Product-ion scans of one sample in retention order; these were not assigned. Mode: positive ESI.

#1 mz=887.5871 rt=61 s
226.951 [6.6]
531.239 [7.5]
532.246 [7.8]
548.238 [5.5]
549.245 [6.9]
559.232 [9.2]
591.261 [100.0]
592.263 [27.7]
593.261 [6.2]
607.256 [26.6]
608.261 [26.1]
609.271 [47.6]
610.274 [24.2]
611.274 [7.4]
869.554 [68.8]
870.563 [37.7]
871.560 [7.2]
885.561 [7.5]

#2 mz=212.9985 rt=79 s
97.995 [24.6]
100.043 [7.1]
106.998 [19.9]
116.002 [6.1]
125.012 [5.7]
134.982 [5.4]
137.001 [100.0]
137.042 [5.0]
138.001 [14.5]
143.915 [5.2]
146.006 [69.1]
147.003 [10.3]
149.009 [5.2]
158.016 [6.4]
165.043 [6.0]
176.009 [29.3]
177.005 [8.8]
211.097 [6.8]

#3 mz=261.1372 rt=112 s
113.959 [30.8]
136.962 [31.5]
166.994 [29.6]
169.947 [34.0]
177.006 [33.3]
178.945 [100.0]
180.946 [73.6]
182.094 [34.6]
183.008 [31.5]
184.057 [33.3]
186.951 [73.6]
194.092 [32.7]
201.128 [29.6]
224.014 [32.1]
230.096 [29.6]
244.918 [30.2]
258.248 [30.2]
259.124 [46.5]

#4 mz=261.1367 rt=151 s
116.003 [71.4]
118.896 [57.2]
134.955 [64.8]
153.060 [68.2]
158.124 [57.2]
178.946 [85.7]
179.967 [81.4]
180.944 [100.0]
184.956 [59.4]
184.996 [53.9]
185.979 [58.2]
190.046 [63.8]
198.955 [70.4]
214.027 [55.0]
230.933 [59.4]
234.165 [62.6]
245.161 [57.2]
259.080 [56.1]

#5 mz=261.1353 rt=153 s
93.880 [5.7]
157.062 [5.6]
176.036 [6.7]
181.973 [6.1]
183.103 [20.6]
184.960 [5.6]
186.947 [6.1]
196.958 [5.7]
203.759 [5.6]
211.068 [5.7]
217.078 [6.3]
219.976 [5.8]
241.164 [6.4]
243.084 [6.6]
243.183 [5.8]
259.085 [6.2]
259.112 [12.8]
261.132 [100.0]

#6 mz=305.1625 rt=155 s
123.044 [65.2]
150.867 [51.2]
162.976 [68.6]
178.942 [51.2]
186.993 [70.9]
193.055 [58.2]
196.027 [69.8]
198.860 [60.5]
208.100 [53.5]
225.110 [100.0]
236.094 [54.7]
246.063 [53.5]
255.095 [54.7]
259.100 [58.2]
265.900 [53.5]
281.944 [65.2]
288.890 [53.5]
303.146 [91.9]

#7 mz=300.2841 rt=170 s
109.060 [37.3]
137.062 [40.4]
140.143 [76.0]
162.975 [71.7]
180.072 [37.3]
207.136 [49.8]
219.100 [68.3]
221.079 [39.9]
221.115 [73.4]
223.095 [74.7]
224.093 [55.8]
225.110 [70.8]
235.106 [43.8]
240.089 [40.4]
257.244 [38.2]
280.159 [42.1]
298.137 [94.8]
298.170 [100.0]

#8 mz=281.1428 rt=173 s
147.116 [14.7]
149.056 [13.5]
149.099 [25.0]
153.054 [15.4]
175.077 [13.3]
189.090 [24.4]
202.128 [15.4]
203.106 [17.0]
205.133 [55.0]
211.063 [17.9]
219.100 [16.4]
221.116 [13.3]
241.078 [15.4]
247.132 [20.6]
263.129 [32.6]
265.142 [20.2]
279.120 [100.0]
279.157 [48.0]

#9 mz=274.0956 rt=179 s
105.068 [8.4]
107.087 [9.6]
117.069 [7.1]
131.042 [8.6]
149.136 [5.5]
161.043 [7.7]
186.112 [5.3]
193.119 [23.9]
194.122 [37.4]
195.101 [11.1]
197.106 [5.7]
198.109 [5.5]
209.110 [6.5]
219.104 [7.3]
238.112 [100.0]
239.119 [11.3]
240.109 [25.7]
242.157 [5.5]

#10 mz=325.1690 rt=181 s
131.084 [23.4]
139.115 [33.9]
141.045 [28.1]
145.100 [24.4]
169.077 [27.0]
189.084 [44.1]
207.135 [25.2]
221.115 [24.4]
229.105 [23.4]
245.113 [28.1]
261.149 [37.6]
264.209 [22.6]
286.183 [22.6]
305.176 [46.0]
306.172 [26.6]
307.148 [53.6]
323.148 [100.0]
323.183 [78.5]

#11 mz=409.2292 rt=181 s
149.055 [32.6]
167.106 [37.1]
199.114 [29.2]
211.112 [32.0]
213.099 [35.1]
217.108 [32.0]
237.111 [43.1]
239.129 [28.5]
240.134 [34.4]
255.090 [80.9]
297.151 [33.7]
329.177 [39.9]
389.191 [28.1]
390.241 [43.1]
391.211 [61.1]
391.251 [36.8]
407.168 [33.0]
407.206 [100.0]

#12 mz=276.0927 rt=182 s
107.086 [7.1]
108.962 [9.9]
110.957 [9.7]
121.063 [6.1]
133.108 [5.1]
149.133 [11.1]
161.094 [6.9]
175.115 [5.8]
185.108 [5.0]
191.131 [5.2]
198.061 [9.9]
199.767 [5.2]
237.108 [6.8]
238.112 [100.0]
239.116 [17.3]
240.109 [69.4]
242.107 [11.2]
274.089 [10.4]

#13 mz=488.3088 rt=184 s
109.101 [50.9]
139.013 [52.6]
166.054 [52.6]
222.135 [56.0]
239.114 [54.2]
245.112 [97.5]
276.079 [83.1]
317.145 [50.9]
323.113 [62.7]
338.152 [53.4]
359.172 [72.9]
365.686 [56.8]
389.162 [59.3]
413.266 [100.0]
470.288 [67.0]
485.183 [55.1]
486.147 [52.6]
486.274 [61.9]

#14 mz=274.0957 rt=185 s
104.068 [4.9]
107.048 [5.2]
107.087 [6.1]
129.046 [8.1]
143.061 [5.9]
149.128 [5.5]
163.112 [6.7]
167.081 [7.3]
187.106 [5.2]
195.105 [6.2]
196.102 [6.7]
231.138 [13.7]
238.114 [100.0]
238.175 [6.2]
239.119 [12.7]
240.110 [42.0]
241.116 [5.3]
242.101 [4.9]

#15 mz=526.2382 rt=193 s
181.083 [38.7]
207.135 [41.1]
260.203 [38.2]
265.075 [41.1]
281.108 [39.6]
283.084 [37.3]
301.103 [42.0]
333.172 [44.4]
343.187 [49.5]
345.169 [60.4]
347.185 [100.0]
348.100 [42.0]
349.190 [43.4]
374.271 [70.3]
375.276 [64.6]
431.197 [38.2]
523.212 [36.3]
523.265 [39.2]

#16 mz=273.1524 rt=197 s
109.029 [51.4]
125.103 [34.5]
133.095 [40.7]
158.049 [33.9]
161.098 [55.4]
186.066 [31.1]
203.101 [32.8]
204.086 [31.6]
207.101 [100.0]
208.108 [42.4]
209.114 [45.2]
213.096 [31.6]
225.115 [75.2]
227.148 [39.0]
255.158 [46.3]
256.151 [35.0]
271.133 [48.6]
271.186 [55.9]

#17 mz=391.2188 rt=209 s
105.069 [62.8]
137.101 [45.7]
169.104 [55.3]
171.067 [33.2]
195.119 [33.7]
197.098 [46.2]
207.099 [36.7]
217.061 [34.7]
223.130 [38.7]
295.172 [43.7]
311.167 [36.7]
315.189 [36.2]
327.157 [59.3]
347.186 [84.9]
358.058 [46.2]
371.219 [36.7]
389.192 [100.0]
389.266 [43.7]

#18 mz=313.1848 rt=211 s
109.063 [25.0]
125.099 [23.2]
137.094 [30.4]
147.120 [44.6]
149.096 [21.7]
163.154 [24.3]
171.100 [39.5]
191.141 [23.2]
233.115 [28.3]
233.153 [25.0]
248.206 [27.5]
265.163 [22.1]
275.199 [100.0]
276.211 [25.0]
292.153 [21.7]
293.205 [21.7]
311.137 [30.8]
311.162 [43.1]

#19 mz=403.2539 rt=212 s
173.130 [40.1]
179.107 [34.1]
180.095 [34.1]
195.064 [33.5]
211.108 [33.5]
221.119 [62.9]
223.132 [70.7]
251.068 [34.7]
255.140 [36.5]
259.168 [48.5]
263.178 [37.7]
273.111 [41.9]
277.162 [33.5]
328.124 [42.5]
364.105 [34.7]
372.234 [51.5]
391.658 [36.5]
401.228 [100.0]

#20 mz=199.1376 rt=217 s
109.101 [31.6]
111.029 [7.6]
121.097 [11.1]
123.116 [13.1]
137.091 [12.2]
153.092 [29.2]
154.042 [7.8]
155.106 [100.0]
156.114 [13.6]
159.056 [12.2]
160.057 [8.4]
161.061 [7.2]
163.149 [7.5]
164.116 [9.4]
168.060 [12.2]
173.117 [11.8]
185.071 [7.5]
191.048 [7.2]

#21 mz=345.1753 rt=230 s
109.101 [32.0]
119.084 [60.6]
147.080 [41.9]
156.088 [37.4]
161.095 [36.1]
221.114 [32.8]
255.128 [37.8]
266.188 [34.4]
279.179 [32.8]
285.156 [35.7]
297.183 [37.4]
301.178 [32.0]
311.092 [38.6]
313.185 [35.7]
327.199 [46.1]
343.147 [100.0]
343.187 [53.1]
343.227 [58.1]

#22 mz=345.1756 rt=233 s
128.014 [34.2]
141.128 [34.8]
144.064 [32.9]
177.086 [70.8]
185.101 [34.2]
191.105 [39.7]
191.137 [49.7]
196.091 [32.9]
207.109 [35.4]
213.088 [37.9]
244.106 [37.9]
306.197 [32.9]
324.116 [34.2]
327.158 [46.6]
342.209 [45.3]
343.157 [85.1]
343.179 [100.0]
343.217 [46.0]

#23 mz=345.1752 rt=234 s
101.005 [47.3]
131.088 [47.3]
137.098 [45.8]
145.071 [58.0]
150.097 [40.5]
155.088 [42.8]
205.105 [50.4]
240.231 [40.5]
253.048 [41.2]
253.162 [46.6]
275.194 [43.5]
287.076 [41.2]
299.157 [59.5]
300.171 [43.5]
315.103 [45.0]
327.158 [52.7]
343.152 [81.7]
343.227 [100.0]

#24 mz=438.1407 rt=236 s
121.104 [10.2]
174.104 [100.0]
175.110 [34.4]
176.100 [24.6]
201.145 [9.1]
210.081 [68.2]
212.078 [49.9]
213.078 [14.2]
214.074 [12.4]
239.098 [9.3]
239.168 [9.4]
253.109 [12.7]
319.094 [9.9]
357.123 [8.9]
361.162 [11.4]
361.199 [14.7]
435.237 [13.1]
436.131 [69.8]

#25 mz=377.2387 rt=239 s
101.005 [3.6]
116.108 [3.5]
145.099 [4.3]
171.115 [3.6]
173.133 [3.5]
175.112 [4.0]
179.106 [3.4]
215.104 [4.0]
237.151 [3.7]
279.152 [3.4]
293.172 [4.4]
297.183 [5.6]
302.192 [3.5]
313.178 [6.6]
341.210 [3.6]
358.203 [4.0]
359.225 [4.6]
375.215 [100.0]

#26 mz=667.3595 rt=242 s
226.137 [8.9]
240.009 [8.8]
253.152 [8.5]
295.212 [9.4]
333.205 [24.6]
333.250 [8.8]
334.205 [11.0]
343.218 [11.2]
345.168 [100.0]
346.167 [20.4]
347.176 [43.5]
349.250 [8.8]
355.182 [11.0]
359.206 [9.7]
363.155 [11.3]
373.194 [14.7]
503.246 [8.8]
563.221 [9.3]

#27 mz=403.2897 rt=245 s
95.050 [33.3]
119.082 [34.0]
153.072 [34.0]
183.067 [41.2]
185.132 [34.6]
201.032 [34.0]
207.054 [34.6]
223.178 [34.6]
234.162 [40.5]
273.145 [39.9]
283.200 [45.7]
337.204 [35.3]
352.191 [34.0]
367.218 [38.6]
387.201 [35.9]
387.247 [34.0]
401.192 [100.0]
401.227 [75.8]

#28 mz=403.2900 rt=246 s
119.089 [13.2]
149.094 [12.0]
211.059 [8.3]
219.103 [12.4]
219.140 [9.4]
237.163 [9.8]
247.131 [10.1]
267.124 [9.7]
275.202 [12.4]
290.162 [8.4]
313.180 [9.2]
337.181 [9.4]
344.231 [10.3]
366.131 [8.8]
383.698 [9.0]
387.231 [8.9]
401.154 [9.0]
401.230 [100.0]

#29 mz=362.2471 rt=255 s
119.087 [32.9]
121.069 [36.6]
145.104 [38.4]
167.091 [47.6]
169.105 [32.9]
183.038 [34.1]
211.154 [33.5]
219.150 [39.6]
237.291 [34.1]
238.062 [32.3]
249.106 [38.4]
254.101 [37.2]
277.102 [32.9]
283.204 [37.8]
286.230 [32.3]
299.207 [35.4]
345.301 [32.9]
360.230 [100.0]

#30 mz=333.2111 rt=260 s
121.100 [31.4]
147.078 [31.8]
159.116 [52.2]
177.085 [32.7]
179.968 [35.1]
207.140 [37.1]
209.115 [33.1]
230.207 [26.9]
231.140 [31.0]
241.160 [36.7]
259.168 [38.0]
271.171 [33.9]
289.180 [48.6]
291.194 [30.2]
303.093 [26.9]
317.207 [28.2]
331.188 [100.0]
331.228 [40.8]

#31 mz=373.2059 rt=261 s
119.084 [16.3]
167.105 [15.6]
171.113 [16.8]
177.127 [17.0]
193.119 [21.1]
207.135 [25.8]
208.148 [15.9]
273.188 [26.8]
286.151 [17.0]
291.194 [20.9]
319.224 [100.0]
320.230 [57.8]
327.164 [16.8]
337.234 [25.8]
341.148 [21.3]
355.186 [34.7]
357.205 [19.1]
371.187 [28.3]

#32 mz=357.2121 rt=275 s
111.041 [51.1]
123.079 [51.1]
131.084 [47.2]
137.097 [81.3]
139.112 [54.9]
141.090 [47.2]
155.107 [68.7]
189.133 [56.0]
209.117 [54.4]
223.135 [49.4]
251.165 [90.6]
270.158 [86.2]
273.185 [51.1]
291.194 [100.0]
292.197 [57.1]
325.183 [62.6]
337.238 [57.7]
340.209 [50.5]

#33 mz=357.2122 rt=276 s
137.098 [36.9]
141.091 [84.7]
147.076 [29.8]
155.107 [30.2]
163.105 [31.0]
191.106 [37.7]
199.132 [32.8]
213.084 [35.8]
251.164 [38.4]
270.157 [79.8]
271.158 [39.2]
277.217 [37.7]
287.166 [47.4]
291.195 [100.0]
305.250 [51.5]
323.259 [38.0]
342.231 [56.7]
355.281 [47.0]

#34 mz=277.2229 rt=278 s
105.071 [48.4]
123.114 [31.4]
135.116 [34.2]
159.115 [31.7]
160.123 [30.3]
162.974 [39.7]
177.127 [33.8]
191.102 [28.9]
193.161 [44.6]
199.142 [32.8]
203.104 [51.6]
221.118 [46.7]
235.168 [31.7]
241.189 [33.8]
259.204 [90.6]
273.186 [39.4]
275.162 [100.0]
275.202 [46.0]

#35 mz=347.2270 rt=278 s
107.086 [47.6]
121.067 [37.9]
137.091 [42.8]
153.056 [38.7]
177.091 [38.7]
181.079 [38.7]
185.133 [40.3]
188.086 [62.9]
191.146 [45.9]
192.147 [72.6]
273.151 [56.4]
275.129 [54.0]
285.103 [41.9]
299.195 [50.8]
303.159 [55.7]
327.193 [100.0]
329.653 [40.3]
345.207 [81.4]

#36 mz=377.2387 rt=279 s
105.069 [3.3]
303.162 [4.1]
323.742 [3.1]
331.190 [4.1]
333.206 [4.0]
359.220 [5.5]
375.214 [100.0]

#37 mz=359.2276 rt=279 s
133.105 [35.3]
135.119 [20.1]
147.115 [25.1]
153.084 [23.4]
155.093 [18.5]
199.130 [34.3]
223.127 [19.5]
251.092 [19.5]
277.218 [41.9]
278.224 [19.5]
312.167 [39.3]
317.215 [18.8]
319.794 [18.8]
325.177 [51.8]
333.178 [46.2]
342.231 [72.9]
351.176 [22.4]
357.205 [100.0]

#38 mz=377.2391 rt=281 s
375.214 [100.0]

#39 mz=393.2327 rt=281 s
155.085 [17.3]
163.125 [17.0]
199.117 [17.9]
206.106 [17.0]
210.148 [19.4]
219.111 [15.3]
233.155 [19.4]
240.163 [15.3]
247.131 [19.7]
249.146 [24.4]
301.157 [15.9]
319.162 [15.9]
331.118 [15.6]
342.189 [15.9]
347.182 [22.6]
375.210 [17.9]
391.157 [28.8]
391.208 [100.0]

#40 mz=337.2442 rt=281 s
119.083 [14.5]
121.064 [11.0]
131.083 [11.2]
143.088 [12.0]
145.099 [15.0]
153.089 [13.1]
199.135 [18.5]
219.136 [12.8]
245.187 [12.8]
261.142 [12.1]
273.185 [40.8]
274.191 [12.5]
290.182 [12.1]
291.196 [38.8]
319.227 [100.0]
320.233 [29.3]
335.157 [16.4]
335.219 [14.7]

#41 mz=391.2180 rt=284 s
105.032 [42.4]
128.061 [79.2]
147.117 [47.2]
194.086 [41.6]
219.141 [42.4]
223.129 [63.2]
233.156 [83.2]
235.132 [100.0]
249.148 [83.2]
250.153 [44.8]
283.097 [41.6]
315.154 [41.6]
318.154 [48.8]
342.232 [42.4]
343.233 [40.8]
359.212 [63.2]
366.264 [41.6]
389.201 [90.4]

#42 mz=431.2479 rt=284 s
135.080 [7.2]
141.020 [7.3]
146.075 [7.6]
159.114 [7.6]
191.146 [7.2]
204.142 [7.3]
208.143 [7.3]
215.135 [7.3]
234.156 [7.1]
237.076 [7.1]
249.188 [7.1]
261.144 [13.0]
323.185 [8.3]
363.251 [100.0]
364.255 [34.1]
369.168 [6.8]
429.258 [11.8]
431.243 [14.0]

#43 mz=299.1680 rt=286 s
130.073 [22.2]
139.112 [23.8]
148.985 [24.6]
161.128 [31.0]
165.071 [22.2]
169.102 [23.4]
170.064 [27.4]
185.135 [100.0]
193.100 [23.4]
196.079 [24.6]
209.135 [28.2]
219.813 [21.0]
223.071 [22.2]
223.127 [22.2]
257.159 [25.4]
257.246 [36.9]
283.177 [31.0]
297.185 [48.0]

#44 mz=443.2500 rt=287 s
163.108 [19.8]
179.104 [11.7]
191.062 [11.9]
196.088 [10.9]
223.130 [11.5]
267.118 [11.3]
268.108 [11.1]
277.224 [12.6]
281.188 [12.8]
361.231 [11.5]
363.159 [14.3]
363.252 [100.0]
364.249 [28.6]
375.215 [20.0]
377.177 [20.7]
377.229 [16.0]
424.187 [13.9]
441.217 [27.9]

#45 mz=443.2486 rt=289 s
229.164 [8.3]
238.108 [8.3]
259.116 [8.0]
303.144 [8.5]
345.240 [9.1]
363.251 [100.0]
364.254 [22.9]
365.253 [10.7]
377.172 [12.0]
377.235 [8.6]
381.237 [8.3]
385.233 [9.3]
401.232 [11.9]
406.160 [9.3]
407.178 [8.5]
432.201 [9.2]
441.213 [9.9]
441.237 [11.6]

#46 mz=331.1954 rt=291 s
95.048 [52.6]
99.076 [47.4]
160.080 [42.3]
193.134 [51.6]
197.070 [56.7]
205.116 [44.4]
229.131 [59.8]
231.075 [45.4]
245.013 [62.9]
247.930 [44.4]
251.166 [51.6]
252.198 [47.4]
255.088 [50.5]
271.170 [42.3]
283.251 [51.6]
287.153 [45.4]
288.210 [44.4]
329.177 [100.0]

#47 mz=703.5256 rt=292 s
359.218 [16.5]
360.224 [4.2]
361.233 [3.2]
362.236 [3.9]
363.252 [100.0]
364.256 [21.2]
365.212 [5.7]
365.254 [4.0]
366.216 [3.8]
399.211 [5.2]

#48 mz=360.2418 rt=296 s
105.076 [34.4]
111.081 [34.4]
123.147 [35.7]
140.057 [48.7]
143.089 [48.0]
145.068 [36.4]
145.107 [35.1]
151.076 [34.4]
152.066 [40.9]
249.056 [34.4]
251.179 [53.9]
260.177 [35.7]
283.127 [36.4]
297.186 [38.9]
299.185 [42.8]
326.213 [54.5]
328.210 [66.2]
358.202 [100.0]

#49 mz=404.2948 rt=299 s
118.073 [24.0]
119.085 [24.0]
133.027 [24.0]
155.036 [23.1]
188.114 [22.3]
215.142 [100.0]
217.122 [27.5]
223.110 [22.7]
284.090 [22.7]
323.132 [35.4]
343.200 [27.9]
344.222 [30.6]
350.126 [22.7]
359.147 [25.3]
360.884 [25.3]
363.187 [23.1]
401.228 [39.7]
402.272 [25.8]

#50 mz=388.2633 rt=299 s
119.093 [31.3]
136.052 [30.1]
149.131 [41.1]
171.083 [31.3]
175.079 [50.9]
176.134 [33.7]
201.092 [33.1]
225.163 [38.6]
227.066 [30.7]
231.206 [38.6]
239.132 [30.7]
244.088 [32.5]
253.106 [31.3]
291.159 [30.7]
311.199 [43.5]
326.169 [30.7]
333.212 [31.3]
386.245 [100.0]

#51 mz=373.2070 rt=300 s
133.103 [41.1]
139.079 [44.4]
141.093 [89.5]
155.113 [41.1]
168.082 [54.1]
182.065 [43.6]
185.128 [41.1]
192.084 [42.7]
199.136 [50.8]
206.112 [56.5]
242.049 [42.7]
275.164 [100.0]
290.180 [46.0]
291.192 [71.8]
307.190 [46.8]
329.167 [62.1]
357.204 [76.6]
371.254 [63.7]

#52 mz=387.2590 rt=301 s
137.096 [33.9]
145.103 [40.5]
149.060 [32.3]
160.047 [32.8]
166.047 [32.3]
183.114 [50.3]
191.143 [32.3]
193.157 [43.1]
199.130 [39.5]
203.144 [48.7]
206.078 [31.8]
260.183 [32.3]
309.209 [44.1]
325.216 [49.2]
329.135 [32.3]
356.898 [32.3]
384.225 [32.8]
385.233 [100.0]

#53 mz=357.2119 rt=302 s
93.070 [15.4]
137.098 [15.5]
141.092 [34.9]
147.118 [14.6]
155.109 [38.9]
161.096 [15.7]
207.138 [38.4]
209.117 [35.5]
225.152 [18.8]
270.156 [15.4]
273.182 [18.7]
291.196 [100.0]
292.205 [35.5]
309.205 [42.8]
323.160 [15.2]
325.174 [41.9]
337.236 [51.4]
338.237 [26.3]

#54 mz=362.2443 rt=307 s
126.031 [38.1]
165.087 [51.0]
167.078 [36.1]
173.096 [36.8]
173.140 [38.7]
190.076 [38.7]
191.139 [34.2]
197.101 [36.1]
206.112 [34.8]
247.134 [34.8]
248.149 [36.8]
261.147 [35.5]
273.130 [38.1]
297.181 [36.8]
359.223 [49.7]
360.225 [82.6]
360.403 [36.8]
362.239 [100.0]

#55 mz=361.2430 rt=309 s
119.087 [4.2]
121.067 [4.1]
183.118 [4.0]
195.113 [4.1]
227.103 [4.2]
246.140 [4.6]
247.130 [4.9]
275.163 [5.2]
295.173 [5.0]
301.202 [4.0]
317.216 [4.6]
323.188 [4.7]
325.175 [4.1]
326.175 [5.4]
327.184 [4.6]
345.240 [4.2]
359.220 [100.0]
359.276 [4.0]

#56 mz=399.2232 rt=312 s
107.047 [33.1]
108.036 [34.4]
158.969 [38.0]
173.138 [33.1]
202.171 [51.5]
207.117 [39.3]
219.096 [47.2]
227.104 [48.5]
235.116 [46.0]
252.065 [33.7]
253.161 [67.5]
263.084 [41.1]
272.152 [100.0]
341.208 [97.5]
367.191 [37.4]
383.226 [41.1]
397.206 [60.7]
397.260 [75.5]

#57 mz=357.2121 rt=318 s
139.069 [31.0]
163.027 [32.2]
163.105 [40.9]
171.110 [35.1]
193.121 [40.4]
200.135 [32.8]
220.936 [31.6]
270.157 [100.0]
272.148 [36.8]
275.153 [49.1]
275.206 [33.3]
289.172 [48.5]
291.194 [60.2]
313.178 [31.6]
321.246 [55.0]
325.178 [44.4]
340.195 [40.9]
355.278 [40.4]

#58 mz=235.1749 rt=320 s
46.004 [17.8]
103.923 [19.2]
107.088 [21.4]
109.099 [17.0]
111.026 [16.3]
115.057 [15.9]
123.043 [27.9]
134.050 [16.7]
135.048 [19.6]
157.098 [16.3]
159.074 [19.2]
160.069 [22.5]
174.084 [19.6]
175.065 [16.7]
179.107 [100.0]
180.109 [16.7]
189.131 [20.7]
196.079 [18.1]

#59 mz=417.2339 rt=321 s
165.085 [22.5]
173.094 [23.3]
193.081 [23.7]
217.118 [34.4]
219.099 [54.2]
233.112 [36.8]
239.100 [20.6]
249.151 [23.1]
251.130 [20.4]
259.131 [100.0]
285.146 [46.4]
353.173 [24.8]
357.202 [23.7]
371.181 [63.7]
372.190 [32.8]
373.209 [26.3]
383.221 [42.4]
399.226 [24.6]

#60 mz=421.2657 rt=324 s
65.987 [46.6]
133.065 [48.3]
217.118 [65.2]
218.118 [44.9]
219.095 [72.8]
233.110 [66.9]
249.152 [66.1]
253.121 [45.7]
255.094 [68.6]
259.186 [44.9]
266.140 [47.4]
287.129 [47.4]
298.236 [59.3]
341.209 [47.4]
343.231 [63.6]
357.201 [47.4]
419.232 [100.0]
419.268 [64.4]

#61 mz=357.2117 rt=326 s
138.073 [30.6]
153.089 [37.2]
175.090 [47.7]
185.098 [35.2]
192.150 [31.6]
198.110 [32.7]
199.133 [49.3]
275.198 [44.2]
276.210 [35.2]
277.220 [39.7]
280.087 [32.7]
289.172 [100.0]
319.221 [35.7]
331.156 [37.2]
340.213 [65.8]
349.171 [71.8]
349.218 [32.2]
349.728 [36.7]

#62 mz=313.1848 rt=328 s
131.081 [4.1]
147.118 [4.1]
151.118 [3.8]
153.089 [7.9]
184.100 [4.0]
185.098 [4.7]
198.108 [5.4]
203.137 [5.4]
209.109 [5.4]
224.106 [4.2]
244.115 [5.2]
247.103 [4.1]
263.122 [4.4]
280.125 [100.0]
282.023 [5.1]
282.133 [3.9]
293.113 [4.0]
299.199 [3.9]

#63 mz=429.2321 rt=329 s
147.078 [6.6]
175.073 [6.6]
177.083 [6.6]
179.141 [7.4]
185.128 [7.9]
199.059 [7.4]
225.070 [6.6]
233.119 [7.4]
255.101 [7.0]
305.266 [7.5]
343.148 [7.3]
350.240 [7.5]
361.234 [100.0]
362.240 [13.8]
363.241 [9.4]
369.165 [11.8]
383.250 [7.5]
427.245 [29.7]

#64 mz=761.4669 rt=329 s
233.115 [7.8]
237.087 [6.2]
245.147 [6.7]
344.231 [24.5]
349.168 [12.7]
361.234 [35.1]
362.239 [11.9]
377.199 [29.4]
395.209 [15.7]
419.240 [8.1]
421.201 [8.6]
421.255 [33.5]
422.258 [7.3]
423.208 [100.0]
424.210 [27.3]
425.224 [15.4]
441.214 [13.3]
442.229 [10.4]

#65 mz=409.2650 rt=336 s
129.074 [43.1]
145.107 [48.3]
193.161 [75.0]
210.137 [52.6]
212.098 [43.1]
222.121 [60.4]
237.071 [45.7]
280.164 [44.0]
281.169 [69.8]
339.250 [49.1]
340.251 [94.0]
345.234 [66.4]
351.187 [44.8]
384.163 [45.7]
389.380 [57.8]
407.203 [100.0]
407.239 [96.6]
407.283 [97.5]

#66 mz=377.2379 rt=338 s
145.100 [13.2]
166.078 [10.5]
177.089 [17.3]
201.100 [10.5]
203.080 [10.7]
207.102 [10.3]
218.114 [11.1]
233.153 [11.3]
303.092 [10.9]
304.146 [11.1]
313.191 [11.3]
315.160 [11.8]
331.184 [22.9]
337.154 [10.3]
348.719 [10.5]
360.228 [15.1]
361.229 [14.6]
375.214 [100.0]

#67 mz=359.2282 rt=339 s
95.058 [27.2]
97.103 [24.1]
137.065 [30.3]
143.077 [26.3]
161.071 [24.1]
178.133 [23.7]
179.088 [23.7]
200.136 [24.1]
214.082 [24.1]
217.126 [26.8]
232.885 [24.1]
281.065 [25.4]
293.147 [25.4]
305.247 [28.1]
313.153 [23.7]
318.060 [28.6]
333.194 [23.7]
357.201 [100.0]

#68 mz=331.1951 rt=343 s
95.054 [55.2]
109.062 [58.6]
131.083 [59.8]
152.077 [55.2]
160.130 [56.3]
171.117 [66.7]
199.065 [52.9]
199.152 [57.5]
233.111 [55.2]
275.161 [54.0]
281.272 [62.1]
290.180 [72.4]
297.187 [81.6]
312.203 [72.4]
315.195 [52.9]
318.135 [60.9]
329.174 [87.4]
329.207 [100.0]

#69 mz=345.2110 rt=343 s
105.033 [22.8]
120.090 [19.4]
129.074 [32.3]
130.908 [18.8]
137.056 [24.0]
141.133 [20.0]
149.097 [38.1]
156.066 [22.1]
163.077 [100.0]
178.056 [18.8]
191.003 [24.0]
199.113 [28.9]
225.172 [25.8]
227.138 [27.4]
305.209 [17.5]
311.214 [20.3]
330.225 [17.5]
343.225 [37.9]

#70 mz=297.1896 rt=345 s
81.877 [45.1]
95.087 [53.3]
97.032 [45.1]
109.103 [66.4]
121.063 [61.4]
131.083 [43.4]
163.111 [46.7]
186.898 [45.9]
199.104 [45.1]
203.109 [46.7]
207.212 [100.0]
221.117 [45.9]
225.221 [68.0]
235.169 [66.4]
251.168 [50.8]
267.138 [43.4]
278.221 [87.7]
295.160 [56.5]

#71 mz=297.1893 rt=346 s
143.105 [37.7]
155.084 [46.9]
155.140 [41.5]
158.084 [38.5]
162.101 [59.2]
173.096 [43.1]
179.192 [45.4]
207.997 [52.3]
225.229 [60.8]
231.157 [39.3]
251.205 [40.8]
259.063 [48.5]
271.069 [55.4]
277.191 [42.3]
277.226 [100.0]
278.216 [57.7]
279.193 [38.5]
295.230 [71.6]

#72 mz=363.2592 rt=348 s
297.183 [4.5]
361.236 [100.0]

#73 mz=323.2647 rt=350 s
107.086 [12.4]
109.101 [11.2]
135.115 [10.0]
147.116 [9.1]
151.112 [7.2]
153.089 [11.2]
155.109 [7.6]
173.134 [8.2]
179.145 [8.5]
199.133 [32.3]
217.191 [10.3]
259.205 [15.4]
260.212 [7.0]
275.199 [10.0]
277.176 [7.2]
277.216 [100.0]
278.221 [11.4]
321.241 [19.5]

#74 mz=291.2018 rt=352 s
105.071 [16.6]
109.064 [16.8]
125.060 [14.7]
125.094 [18.4]
160.136 [59.9]
163.075 [20.6]
165.088 [21.3]
185.134 [22.0]
193.157 [26.3]
231.143 [25.6]
245.188 [14.1]
271.167 [17.9]
273.182 [20.6]
273.223 [21.8]
280.168 [14.5]
289.137 [17.7]
289.179 [100.0]
289.216 [22.0]

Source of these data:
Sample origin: Cyanobacteria
MS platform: maXis
Study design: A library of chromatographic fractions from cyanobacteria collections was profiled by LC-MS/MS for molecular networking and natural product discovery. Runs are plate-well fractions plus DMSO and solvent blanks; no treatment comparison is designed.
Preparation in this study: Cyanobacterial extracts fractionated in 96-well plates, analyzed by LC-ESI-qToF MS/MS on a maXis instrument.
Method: LC-ESI-qToF MS/MS, maXis
Project: Cyanobacteria
